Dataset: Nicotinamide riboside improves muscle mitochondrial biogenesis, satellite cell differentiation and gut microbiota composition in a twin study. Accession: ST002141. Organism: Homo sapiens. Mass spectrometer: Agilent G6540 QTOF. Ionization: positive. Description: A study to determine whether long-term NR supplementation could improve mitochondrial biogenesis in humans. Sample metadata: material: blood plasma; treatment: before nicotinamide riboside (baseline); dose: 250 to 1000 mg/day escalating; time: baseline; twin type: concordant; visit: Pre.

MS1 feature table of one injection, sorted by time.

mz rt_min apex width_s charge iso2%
359.128 1.70 4.6e2 9 - -
716.555 1.70 4.0e2 4 - -
157.133 1.71 6.5e2 15 - -
199.127 1.71 6.4e2 5 - -
289.188 1.71 5.8e2 4 - -
211.143 1.71 5.8e2 5 - -
144.101 1.71 5.6e2 2 - -
213.194 1.71 5.4e2 15 - -
454.374 1.71 4.9e2 4 - -
267.132 1.72 1.4e3 4 - -
244.191 1.72 1.3e3 32 - -
464.313 1.72 1.3e3 4 - -
302.195 1.72 1.1e3 6 - -
129.102 1.72 9.8e2 6 - -
173.083 1.72 5.5e2 4 - -
148.112 1.72 4.5e2 24 - -
548.274 1.73 1.5e3 4 1 -
440.277 1.73 1.4e3 4 - -
485.358 1.73 8.3e2 2 1 -
154.072 1.73 7.0e2 3 - -
251.183 1.73 5.0e2 11 - -
346.226 1.73 4.5e2 5 - -
119.089 1.73 4.0e2 9 - -
382.379 1.74 6.6e2 7 - -
132.065 1.74 4.8e2 4 - -
807.567 1.74 4.4e2 4 - -
524.275 1.75 8.5e2 4 - -
378.325 1.75 7.0e2 21 - -
665.456 1.75 5.5e2 3 - -
131.162 1.75 4.6e2 24 - -
142.121 1.75 4.0e2 4 - -
139.123 1.76 1.5e3 13 - -
155.117 1.76 5.1e2 27 - -
280.239 1.76 4.8e2 5 - -
210.158 1.76 4.8e2 5 - -
336.315 1.77 8.9e2 8 - -
347.315 1.77 5.8e2 7 - -
710.206 1.77 5.7e2 31 - -
201.161 1.77 4.5e2 4 - -
504.306 1.78 1.2e3 5 - -
